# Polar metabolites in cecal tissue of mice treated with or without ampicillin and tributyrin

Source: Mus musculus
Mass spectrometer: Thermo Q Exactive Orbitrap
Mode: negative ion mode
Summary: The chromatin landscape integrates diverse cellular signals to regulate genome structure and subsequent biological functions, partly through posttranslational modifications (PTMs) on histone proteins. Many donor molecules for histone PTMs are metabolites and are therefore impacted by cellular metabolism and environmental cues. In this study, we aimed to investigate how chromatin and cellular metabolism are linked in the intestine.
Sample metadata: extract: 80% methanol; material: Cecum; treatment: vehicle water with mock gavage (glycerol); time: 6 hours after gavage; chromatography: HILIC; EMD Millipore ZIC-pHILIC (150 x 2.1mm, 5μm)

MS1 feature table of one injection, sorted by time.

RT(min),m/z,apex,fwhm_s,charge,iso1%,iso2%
8.25,80.012,2.8e4,15,-,-,-
8.25,266.089,2.7e4,25,-,-,-
8.28,131.071,3.6e4,36,-,-,-
8.28,217.119,2.9e4,25,-,-,-
8.29,451.090,6.5e4,98,1,19,-
8.31,60.978,1.2e5,6,-,-,-
8.31,177.040,6.5e4,25,-,-,-
8.31,185.012,5.5e4,25,-,-,-
8.31,60.931,4.1e4,17,-,-,-
8.31,208.986,2.9e4,8,-,-,-
8.35,73.019,2.2e5,21,-,-,-
8.35,294.993,1.0e5,37,-,-,-
8.35,136.028,9.2e4,15,-,-,-
8.35,164.002,5.3e4,21,-,-,-
8.35,417.119,3.7e4,21,-,-,-
8.35,309.025,3.7e4,17,-,-,-
8.35,199.025,2.9e4,13,-,-,-
8.38,60.977,1.8e5,29,-,-,-
8.38,93.009,5.6e4,8,-,-,-
8.38,346.119,5.4e4,17,-,-,-
8.38,60.962,3.9e4,44,-,-,-
8.38,204.067,2.7e4,17,-,-,-
8.41,61.008,1.5e5,11,-,-,-
8.41,293.052,1.5e5,15,-,-,-
8.41,186.078,1.5e5,13,-,-,-
8.41,204.981,1.1e5,31,-,-,-
8.41,61.997,1.1e5,181,-,-,-
8.41,157.013,1.0e5,21,-,-,-
8.41,189.078,5.5e4,38,-,-,-
8.41,143.071,5.4e4,146,-,-,-
8.41,162.078,4.3e4,15,-,-,-
8.41,133.041,4.1e4,13,-,-,-
8.41,125.900,3.3e4,11,-,-,-
8.41,144.992,3.1e4,60,-,-,-
8.41,191.093,3.0e4,33,-,-,-
8.41,151.051,2.7e4,15,-,-,-
8.44,114.936,1.5e5,6,-,-,-
8.44,118.041,1.2e5,33,-,-,-
8.44,239.077,1.2e5,21,-,-,-
8.44,88.988,4.7e4,65,-,-,-
8.44,123.020,4.6e4,17,-,-,-
8.44,94.005,4.5e4,15,-,-,-
8.44,164.047,4.2e4,21,-,-,-
8.44,61.024,4.0e4,127,-,-,-
8.44,108.040,3.9e4,23,-,-,-
8.44,293.997,3.3e4,15,-,-,-
8.44,172.987,2.8e4,19,-,-,-
8.44,100.041,2.8e4,23,-,-,-
8.47,60.978,1.5e5,8,-,-,-
8.47,203.019,7.3e4,23,-,-,-
8.47,191.057,4.6e4,10,-,-,-
8.47,106.981,4.1e4,21,-,-,-
8.47,84.028,3.7e4,13,-,-,-
8.47,94.041,2.8e4,15,-,-,-
8.50,131.036,2.4e5,10,-,-,-
8.50,148.052,2.4e5,17,-,-,-
8.50,102.056,2.3e5,10,-,-,-
8.50,159.068,2.1e5,15,-,-,-
8.50,157.052,2.0e5,15,-,-,-
8.50,122.036,2.0e5,15,-,-,-
8.50,163.062,1.8e5,19,-,-,-
8.50,108.020,1.6e5,19,-,-,-
8.50,61.008,1.4e5,8,-,-,-
8.50,134.072,1.2e5,13,-,-,-
8.50,93.010,1.2e5,10,-,-,-
8.50,72.993,1.2e5,94,-,-,-
8.50,193.072,1.0e5,17,-,-,-
8.50,175.062,1.0e5,15,-,-,-
8.50,177.078,1.0e5,15,-,-,-
8.50,96.057,9.8e4,15,-,-,-
8.50,121.041,7.8e4,19,-,-,-
8.50,162.067,7.8e4,19,-,-,-
8.50,198.078,7.1e4,15,-,-,-
8.50,135.068,6.4e4,13,-,-,-
8.50,185.083,6.1e4,10,-,-,-
8.50,190.073,6.0e4,15,-,-,-
8.50,107.038,5.9e4,13,-,-,-
8.50,139.051,4.1e4,13,-,-,-
8.50,150.031,4.1e4,21,-,-,-
8.50,174.078,4.0e4,8,-,-,-
8.50,160.052,3.9e4,15,-,-,-
8.50,119.061,3.8e4,15,-,-,-
8.54,138.020,3.0e4,48,-,-,-
8.54,338.197,3.0e4,31,-,-,-
8.54,253.217,2.8e4,12,-,-,-
8.57,190.051,5.7e4,19,-,-,-
8.57,208.061,4.8e4,19,-,-,-
8.57,115.015,4.6e4,19,-,-,-
8.57,178.054,3.5e4,61,-,-,-
8.57,116.007,3.1e4,14,-,-,-
8.57,125.900,3.1e4,8,-,-,-
8.57,165.019,2.9e4,90,-,-,-
8.60,61.008,1.4e5,6,-,-,-
8.60,126.031,1.4e5,150,-,-,-
8.60,254.070,5.0e4,23,-,-,-
8.63,283.082,2.8e5,17,1,13,-
8.63,76.970,3.3e4,54,-,-,-
8.63,301.202,3.2e4,8,-,-,-
8.63,269.212,2.9e4,12,-,-,-
8.63,139.004,2.9e4,19,-,-,-
8.63,123.981,2.9e4,48,-,-,-
8.66,60.931,5.1e4,21,-,-,-
8.66,61.054,3.4e4,44,-,-,-
8.67,447.094,1.1e5,17,1,22,5
8.67,485.222,7.8e4,21,1,28,-
8.70,125.900,3.4e4,10,-,-,-
8.73,73.020,2.0e5,21,-,-,-
8.73,61.009,1.5e5,8,-,-,-
8.73,183.030,6.7e4,25,-,-,-
8.73,242.176,3.0e4,46,-,-,-
8.76,121.030,1.2e5,104,-,-,-
8.76,93.010,7.2e4,23,-,-,-
8.76,153.019,6.0e4,23,-,-,-
8.76,175.062,5.9e4,23,-,-,-
8.76,187.061,5.1e4,35,-,-,-
8.76,150.031,3.7e4,17,-,-,-
8.76,190.073,3.4e4,17,-,-,-
8.76,206.047,3.0e4,27,-,-,-
8.76,160.052,2.8e4,27,-,-,-
8.79,229.144,1.4e5,37,1,15,-
8.79,56.996,8.1e4,67,-,-,-
8.79,115.076,4.5e4,57,-,-,-
8.79,160.062,4.1e4,17,-,-,-
8.79,168.050,3.3e4,56,-,-,-
8.79,78.959,3.2e4,25,-,-,-
8.79,135.051,3.0e4,56,-,-,-
8.83,61.008,1.3e5,10,-,-,-
8.83,114.056,5.9e4,65,-,-,-
8.86,131.036,1.2e5,35,-,-,-
8.86,60.978,1.1e5,15,-,-,-
8.86,83.014,7.9e4,79,-,-,-
8.86,162.067,7.0e4,17,-,-,-
8.86,184.062,5.3e4,35,-,-,-
8.86,100.986,5.0e4,81,-,-,-
8.86,94.993,4.1e4,69,-,-,-
8.86,158.047,3.7e4,12,-,-,-
8.86,133.041,3.5e4,12,-,-,-
8.86,133.060,3.4e4,15,-,-,-
8.86,152.046,3.4e4,23,-,-,-
8.86,161.083,3.3e4,15,-,-,-
8.86,119.025,3.0e4,23,-,-,-
8.86,191.057,2.8e4,27,-,-,-
8.86,100.041,2.7e4,42,-,-,-
8.86,536.207,7.9e4,17,1,26,-
8.89,165.056,1.5e5,21,-,-,-
8.89,159.068,1.0e5,17,-,-,-
8.89,198.078,4.4e4,27,-,-,-
8.89,116.025,4.4e4,17,-,-,-
8.89,94.005,4.4e4,17,-,-,-
8.89,107.038,3.2e4,19,-,-,-
8.89,228.055,2.7e4,21,-,-,-
8.92,66.010,2.2e5,10,-,-,-
8.92,69.009,1.1e5,10,-,-,-
8.92,135.068,4.1e4,8,-,-,-
8.92,61.024,3.4e4,29,-,-,-
8.99,114.936,1.1e5,23,-,-,-
8.99,125.900,4.7e4,19,-,-,-
8.99,209.067,4.0e4,21,-,-,-
8.99,105.936,3.4e4,65,-,-,-
8.99,297.243,3.2e4,65,-,-,-
8.99,119.050,2.7e4,17,-,-,-
9.02,111.009,2.2e5,129,-,-,-
9.02,57.034,1.5e5,136,-,-,-
9.02,132.012,5.3e4,13,-,-,-
9.02,80.012,3.6e4,37,-,-,-
9.02,110.044,3.3e4,69,-,-,-
9.02,60.962,3.1e4,17,-,-,-
9.02,85.004,2.8e4,58,-,-,-
9.02,67.019,2.7e4,21,-,-,-
9.05,91.030,1.3e5,13,-,-,-
9.05,226.996,6.7e4,27,-,-,-
9.05,219.087,4.9e4,35,-,-,-
9.05,143.035,4.1e4,38,-,-,-
9.05,193.024,3.1e4,65,-,-,-
9.05,213.089,3.1e4,23,-,-,-
9.05,100.965,2.8e4,58,-,-,-
9.06,456.181,5.4e4,19,1,22,-
9.08,99.009,2.3e5,79,-,-,-
9.08,61.008,1.4e5,12,-,-,-
9.08,144.045,3.7e4,23,-,-,-
9.08,190.073,3.6e4,11,-,-,-
9.08,108.040,3.0e4,17,-,-,-
9.08,170.082,2.8e4,40,-,-,-
9.09,602.312,7.1e4,33,1,34,8
9.11,173.009,2.2e5,42,-,-,-
9.11,190.036,1.1e5,48,-,-,-
9.11,202.073,2.9e4,15,-,-,-
9.15,61.008,1.3e5,15,-,-,-
9.15,192.023,1.2e5,84,-,-,-
9.15,173.096,7.9e4,15,-,-,-
9.15,125.900,3.5e4,8,-,-,-
9.15,175.025,2.8e4,11,-,-,-
9.18,102.056,2.3e5,98,-,-,-
9.18,117.019,1.7e5,29,-,-,-
9.18,123.902,1.2e5,102,-,-,-
9.18,144.030,4.3e4,17,-,-,-
9.21,91.030,1.7e5,13,-,-,-
9.21,122.036,1.2e5,13,-,-,-
9.21,188.093,9.3e4,44,-,-,-
9.21,144.103,8.3e4,17,-,-,-
